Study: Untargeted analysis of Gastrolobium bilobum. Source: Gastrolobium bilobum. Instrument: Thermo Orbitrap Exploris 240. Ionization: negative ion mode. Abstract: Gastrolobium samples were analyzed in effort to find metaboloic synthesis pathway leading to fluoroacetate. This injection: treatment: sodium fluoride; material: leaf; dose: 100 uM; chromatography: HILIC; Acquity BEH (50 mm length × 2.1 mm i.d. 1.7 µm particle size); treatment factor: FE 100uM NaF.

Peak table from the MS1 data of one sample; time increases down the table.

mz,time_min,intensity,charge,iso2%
189.0405,1.99,4.0e5,1,-
229.9372,1.99,2.7e5,-,-
217.0330,1.99,2.2e5,-,-
274.9738,1.99,1.9e5,-,-
237.0252,1.99,1.5e5,-,-
130.0510,1.99,1.1e5,-,-
305.0126,1.99,1.1e5,-,-
217.1194,1.99,1.0e5,-,-
261.9255,1.99,9.8e4,-,-
108.0294,1.99,9.6e4,-,-
218.9639,1.99,7.5e4,-,-
198.0384,1.99,7.4e4,-,-
258.9254,1.99,7.4e4,-,-
257.0280,1.99,6.3e4,-,-
233.9707,1.99,5.8e4,-,-
374.9066,1.99,5.4e4,-,-
232.9315,1.99,5.1e5,1,-
129.9758,1.99,2.9e5,-,-
173.0095,1.99,1.9e5,-,-
99.0088,1.99,1.9e5,-,-
144.0302,1.99,1.6e5,-,-
226.9964,1.99,1.4e5,-,-
189.9969,1.99,1.1e5,-,-
212.0177,1.99,8.2e4,-,-
142.9987,1.99,7.1e4,-,-
142.9818,1.99,6.4e4,-,-
238.9317,1.99,5.4e4,-,-
435.8940,2.00,9.5e4,-,-
182.9777,2.00,8.0e4,-,-
146.9660,2.00,2.2e5,-,-
197.9632,2.00,1.6e5,-,-
307.0670,2.00,1.4e5,-,-
68.9959,2.00,1.2e5,-,-
367.9065,2.00,2.1e5,1,-
180.8997,2.00,5.3e4,-,-
530.8657,2.01,5.9e4,-,-
98.9067,2.01,1.2e5,-,-
157.8719,2.01,7.7e4,-,-
96.0203,2.01,5.3e4,-,-
210.0078,2.01,5.8e4,-,-
224.8035,2.01,7.7e4,-,-
465.0836,2.01,5.7e4,-,-
243.0180,2.02,4.4e5,-,-
311.0055,2.02,3.6e5,-,-
397.0964,2.02,4.8e5,1,-
283.1035,2.02,4.4e5,1,-
275.0540,2.02,3.9e5,-,-
346.0990,2.02,3.6e5,1,-
319.0802,2.02,2.1e5,-,-
277.0523,2.02,1.5e5,-,-
321.0772,2.02,9.9e4,-,-
403.0670,2.02,6.7e4,-,-
221.0666,2.02,6.6e4,-,-
357.1040,2.02,5.9e4,-,-
89.0244,2.02,6.4e5,-,-
353.0703,2.02,4.2e5,1,-
302.0730,2.02,3.6e5,-,-
285.0827,2.02,1.8e5,-,-
389.1303,2.02,1.2e5,-,-
174.0772,2.02,8.9e4,-,-
101.0244,2.02,8.2e4,-,-
402.1618,2.02,4.0e5,-,-
441.1225,2.02,1.8e5,-,-
390.0009,2.02,1.2e5,-,-
345.1042,2.02,8.6e4,-,-
331.9687,2.02,5.3e4,-,-
327.1298,2.03,4.3e5,-,-
431.1408,2.03,2.4e5,-,-
173.0094,2.03,2.2e5,-,-
390.1250,2.03,1.9e5,-,-
433.1565,2.03,1.1e5,-,-
217.9757,2.03,9.1e4,-,-
182.9995,2.03,7.6e4,-,-
312.1303,2.03,5.6e4,-,-
477.1824,2.03,5.5e4,-,-
258.9790,2.03,4.9e5,1,-
254.0258,2.03,4.3e5,1,-
446.1880,2.03,3.1e5,-,-
310.0781,2.03,2.9e5,-,-
322.0133,2.03,2.2e5,-,-
226.9964,2.03,2.1e5,-,-
135.0299,2.03,2.1e5,-,-
302.0469,2.03,1.7e5,-,-
292.0674,2.03,1.4e5,-,-
363.1063,2.03,1.3e5,-,-
237.0253,2.03,1.3e5,-,-
290.0858,2.03,1.1e5,-,-
304.9846,2.03,9.5e4,-,-
519.1935,2.03,9.2e4,-,-
337.0341,2.03,8.1e4,-,-
215.9494,2.03,7.4e4,-,-
327.0789,2.03,7.0e4,-,-
372.0217,2.03,6.7e4,-,-
395.0657,2.03,6.3e4,-,-
291.9361,2.03,6.3e4,-,-
263.9811,2.03,5.7e4,-,-
246.0598,2.03,5.3e4,-,-
93.0079,2.03,5.4e5,-,-
304.0339,2.03,1.9e5,-,-
475.1670,2.03,1.0e5,-,-
227.0554,2.03,7.8e4,-,-
326.9663,2.03,7.3e4,-,-
405.0216,2.03,6.3e4,-,-
457.9881,2.03,6.1e4,-,-
142.9986,2.03,5.9e4,-,-
91.0241,2.03,5.6e4,-,-
332.0963,2.03,4.2e5,-,-
388.1464,2.03,6.9e4,-,-
111.0087,2.03,6.1e4,-,-
269.0879,2.04,1.8e5,-,-
461.1511,2.04,1.0e5,-,-
182.9780,2.04,8.7e4,-,-
365.0215,2.04,6.8e4,-,-
452.9227,2.04,5.6e4,-,-
307.0525,2.04,6.6e4,-,-
217.0830,2.05,3.4e5,1,-
239.0650,2.05,8.2e4,-,-
271.0684,2.05,6.9e4,-,-
344.0402,2.05,4.9e5,1,-
349.0753,2.05,6.9e4,-,-
288.9546,2.05,1.1e5,-,-
366.0221,2.05,1.0e5,-,-
327.0310,2.05,3.9e5,-,-
319.0647,2.05,6.7e4,-,-
290.9522,2.06,9.3e4,-,-
225.0616,2.06,9.1e4,-,-
273.9787,2.06,2.1e5,1,-
191.0650,2.06,1.5e5,-,-
395.0184,2.06,1.3e5,-,-
363.0910,2.06,8.2e4,-,-
249.0147,2.06,7.6e4,-,-
358.9683,2.06,6.8e4,-,-
463.0060,2.06,6.3e4,-,-
91.0003,2.06,3.5e5,-,-
68.9959,2.06,1.1e5,-,-
423.1120,2.06,6.3e4,-,-
467.9589,2.06,5.6e4,-,-
426.9557,2.06,5.8e4,-,-
328.0346,2.06,5.4e4,-,-
191.0470,2.07,1.6e5,-,-
321.0831,2.07,6.5e4,-,-
299.9192,2.07,4.1e5,1,-
342.0743,2.07,1.8e5,-,-
254.0154,2.07,1.4e5,-,-
160.0616,2.07,9.9e4,-,-
377.0857,2.08,5.4e5,1,33
305.0126,2.08,2.3e5,-,-
188.9420,2.08,1.4e5,-,-
550.0247,2.08,1.1e5,-,-
400.0919,2.08,1.1e5,-,-
146.0346,2.08,7.5e4,-,-
355.0094,2.08,6.7e4,-,-
491.1619,2.08,5.0e5,1,-
507.1566,2.08,2.9e5,1,-
59.2419,2.08,2.5e5,-,-
551.1827,2.08,2.4e5,-,-
505.0989,2.08,2.3e5,1,-
477.1464,2.08,1.8e5,-,-
447.1356,2.08,1.4e5,-,-
482.0370,2.08,1.2e5,-,-
407.1142,2.08,1.2e5,-,-
458.1115,2.08,8.6e4,-,-
521.1723,2.08,2.5e5,-,-
390.1245,2.08,2.3e5,1,-
523.0890,2.08,2.0e5,-,-
642.0354,2.08,1.5e5,-,-
50.5672,2.08,1.0e5,-,-
431.1406,2.08,9.6e4,-,-
441.0340,2.08,7.0e4,-,-
184.9928,2.08,6.2e4,-,-
59.3533,2.08,6.1e4,-,-
471.0752,2.08,5.7e4,-,-
601.1603,2.08,1.2e5,1,-
355.1248,2.08,9.4e4,-,-
230.9984,2.08,6.2e4,-,-
401.1302,2.09,5.7e5,1,-
418.1204,2.09,3.1e5,1,-
469.1174,2.09,2.7e5,-,-
225.0617,2.09,2.5e5,-,-
371.1195,2.09,4.6e5,1,-
391.1013,2.09,8.0e4,-,-
160.0616,2.09,6.6e4,-,-
393.1006,2.09,5.2e4,-,-
227.0599,2.09,8.3e4,-,-
326.9036,2.09,7.3e4,-,-
91.0118,2.09,6.0e4,-,-
155.8742,2.09,5.7e4,-,-
132.8678,2.10,5.3e5,-,-
134.8652,2.10,3.9e5,-,-
136.8630,2.10,1.7e5,-,-
290.9812,2.10,1.2e5,-,-
394.8905,2.10,6.2e4,-,-
358.9681,2.10,5.4e4,-,-
327.0311,2.10,4.0e5,1,-
359.1198,2.10,2.6e5,-,-
427.1074,2.10,2.3e5,-,-
376.1099,2.10,2.1e5,-,-
197.9634,2.10,8.3e4,-,-
399.9716,2.10,8.3e4,-,-
363.0912,2.10,7.4e4,-,-
275.0182,2.10,5.2e4,-,-
365.0213,2.10,9.8e4,-,-
349.0753,2.10,9.4e4,-,-
349.0907,2.10,8.5e4,-,-
281.0878,2.10,3.5e5,-,-
289.0399,2.10,9.1e4,-,-
349.0240,2.10,6.6e4,-,-
215.0327,2.11,6.4e4,-,-
459.1832,2.11,5.4e4,-,-
213.0494,2.11,4.7e5,-,-
281.0368,2.11,2.2e5,-,-
313.1137,2.11,2.0e5,-,-
381.1011,2.11,1.1e5,-,-
427.0931,2.11,9.0e4,-,-
127.0513,2.11,7.0e4,-,-
249.0148,2.11,6.2e4,-,-
359.1072,2.11,3.4e5,-,-
331.9957,2.11,2.2e5,-,-
285.9900,2.11,1.2e5,-,-
448.0314,2.11,9.6e4,-,-
275.0968,2.11,1.3e5,-,-
547.1880,2.12,1.6e5,-,-
105.0193,2.12,1.1e5,-,-
68.9958,2.12,8.7e4,-,-
272.0864,2.12,8.4e4,-,-
321.0909,2.12,4.0e5,-,-
318.0806,2.12,2.3e5,-,-
207.0512,2.12,9.1e4,-,-
234.0701,2.12,3.2e5,-,-
172.0228,2.12,2.4e5,-,-
245.9666,2.12,1.7e5,-,-
365.0724,2.12,1.5e5,-,-
288.9546,2.12,1.5e5,-,-
243.0201,2.12,1.3e5,-,-
189.0404,2.12,1.2e5,-,-
246.9699,2.12,1.1e5,-,-
116.9286,2.12,9.9e4,-,-
364.0204,2.12,8.5e4,-,-
106.0420,2.12,5.9e5,-,-
237.0801,2.12,3.7e5,-,-
135.0299,2.12,2.9e5,-,-
311.0220,2.12,2.8e5,-,-
236.0775,2.12,2.6e5,-,-
291.0413,2.12,1.6e5,-,-
288.0312,2.12,1.3e5,-,-
293.9788,2.12,1.3e5,-,-
231.0600,2.12,9.7e4,-,-
189.9404,2.12,9.7e4,-,-
362.8756,2.12,6.8e4,-,-
243.0346,2.13,5.4e5,-,-
401.1301,2.13,4.7e5,1,-
341.1089,2.13,4.2e5,-,-
173.0091,2.13,2.3e5,-,-
327.0936,2.13,2.1e5,-,-
305.0818,2.13,1.9e5,-,-
441.0714,2.13,1.3e5,-,-
175.9418,2.13,1.0e5,-,-
193.0351,2.13,8.3e4,-,-
171.0300,2.13,7.3e4,-,-
142.9445,2.13,7.2e4,-,-
338.0547,2.13,7.2e4,-,-
389.0931,2.13,6.8e4,-,-
112.0152,2.13,5.3e4,-,-
357.1040,2.13,5.9e5,1,-
129.0193,2.13,4.9e5,-,-
209.0304,2.13,3.7e5,-,-
325.0777,2.13,2.4e5,-,-
454.1204,2.13,1.7e5,-,-
87.0088,2.13,1.4e5,-,-
267.9528,2.13,1.3e5,-,-
143.9520,2.13,1.2e5,-,-
203.9367,2.13,1.2e5,-,-
391.8718,2.13,1.1e5,-,-
341.0652,2.13,9.8e4,-,-
438.1114,2.13,3.6e5,-,-
301.9485,2.13,3.2e5,-,-
249.9422,2.13,1.9e5,-,-
186.9342,2.13,1.8e5,-,-
185.9474,2.13,1.7e5,-,-
355.1115,2.13,1.5e5,-,-
332.9858,2.13,1.5e5,-,-
227.0593,2.13,1.4e5,-,-
68.0016,2.13,1.4e5,-,-
401.0937,2.13,1.3e5,-,-
571.1205,2.13,1.3e5,-,-
355.0459,2.13,3.8e5,-,-
549.1384,2.13,3.7e5,-,-
188.9416,2.13,3.4e5,-,-
527.1564,2.13,3.3e5,-,-
238.0430,2.13,2.6e5,-,-
274.9726,2.13,2.0e5,-,-
341.0952,2.13,1.7e5,-,-
385.0851,2.13,1.1e5,-,-
141.9365,2.13,1.1e5,-,-
339.0368,2.13,8.4e4,-,-
204.0856,2.13,6.2e4,-,-
425.0759,2.13,3.4e5,-,-
289.0402,2.13,2.1e5,-,-
111.0087,2.13,1.4e5,-,-
157.9314,2.13,1.3e5,-,-
68.9958,2.13,9.3e4,-,-
89.0356,2.14,4.0e5,-,-
176.0445,2.14,2.0e5,-,-
158.0207,2.14,1.6e5,-,-
135.0207,2.14,1.4e5,-,-
306.0525,2.14,1.2e5,-,-
115.0037,2.14,9.3e4,-,-
349.0361,2.14,8.0e4,-,-
129.9364,2.14,7.3e4,-,-
377.0570,2.14,6.9e4,-,-
307.1012,2.14,2.2e5,-,-
493.0734,2.14,1.3e5,-,-
115.0150,2.14,1.1e5,-,-
161.0455,2.14,9.7e4,-,-
88.9880,2.14,6.3e4,-,-
134.0177,2.14,4.1e5,-,-
180.0594,2.14,1.7e5,-,-
483.1180,2.14,1.7e5,-,-
135.0210,2.14,9.3e4,-,-
333.0419,2.14,8.9e4,-,-
114.0197,2.14,7.0e4,-,-
315.0422,2.15,4.6e5,-,-
397.0700,2.15,1.5e5,-,-
301.0557,2.15,8.5e4,-,-
91.0062,2.15,5.3e5,-,-
439.1169,2.15,2.3e5,-,-
363.0246,2.15,2.3e5,-,-
227.0545,2.15,1.3e5,-,-
297.0311,2.15,1.1e5,-,-
517.0603,2.15,8.7e4,-,-
148.0333,2.15,6.2e4,-,-
353.0692,2.15,3.8e5,-,-
317.9796,2.15,9.5e4,-,-
413.0792,2.15,8.7e4,-,-
189.0049,2.15,6.6e4,-,-
345.0918,2.15,4.0e5,-,-
91.0082,2.15,3.3e5,-,-
216.0238,2.15,1.5e5,-,-
66.0098,2.15,1.3e5,-,-
388.0214,2.15,1.1e5,-,-
267.0212,2.16,1.8e5,-,-
149.0559,2.16,1.3e5,-,-
365.0727,2.16,9.4e4,-,-
230.9712,2.16,9.3e4,-,-
421.0569,2.16,6.8e4,-,-
134.8650,2.16,2.5e5,-,-
234.8322,2.16,8.0e4,-,-
242.0760,2.16,6.0e4,-,-
366.1520,2.17,1.7e5,-,-
322.0632,2.17,1.5e5,-,-
255.0551,2.17,5.9e4,-,-
89.0244,2.17,5.6e5,-,-
315.0811,2.17,3.4e5,-,-
174.0884,2.17,3.0e5,-,-
128.0353,2.17,2.3e5,-,-
300.0814,2.17,2.3e5,-,-
231.9468,2.17,1.5e5,-,-
102.0560,2.17,7.2e4,-,-
401.0938,2.17,6.2e4,-,-
180.9815,2.17,5.3e4,-,-
337.0633,2.17,2.4e5,-,-
311.1096,2.17,2.4e5,-,-
360.0912,2.17,2.1e5,-,-
237.0616,2.17,1.5e5,-,-
286.9741,2.17,1.5e5,-,-
359.0449,2.17,1.1e5,-,-
204.0856,2.17,8.1e4,-,-
304.0025,2.17,6.4e4,-,-
408.8810,2.17,6.3e4,-,-
390.8704,2.17,3.4e5,-,-
214.0332,2.17,2.4e5,-,-
236.0152,2.17,2.0e5,-,-
414.0111,2.17,1.0e5,-,-
281.0617,2.17,9.2e4,-,-
299.9191,2.18,4.7e5,1,-
293.0490,2.18,4.2e5,-,-
242.0519,2.18,3.8e5,-,-
217.0299,2.18,3.0e5,-,-
431.0918,2.18,7.5e4,-,-
375.0366,2.18,6.2e4,-,-
383.0846,2.18,5.6e5,1,-
343.0459,2.18,9.8e4,-,-
344.9791,2.18,8.2e4,-,-
165.0449,2.18,7.3e4,-,-
105.0193,2.18,5.2e4,-,-
68.9959,2.18,1.1e5,-,-
416.0929,2.18,6.0e4,-,-
273.9787,2.19,2.0e5,-,-
290.9811,2.19,1.0e5,-,-
365.0214,2.19,8.4e4,-,-
399.9717,2.19,6.4e4,-,-
335.0087,2.19,6.2e4,-,-
289.0399,2.19,6.1e4,-,-
461.1513,2.19,3.6e5,-,-
305.0648,2.19,5.3e4,-,-
395.0185,2.19,5.2e4,-,-
327.0311,2.19,2.8e5,-,-
290.9523,2.19,1.4e5,-,-
269.0878,2.19,1.0e5,-,-
318.9800,2.19,8.6e4,-,-
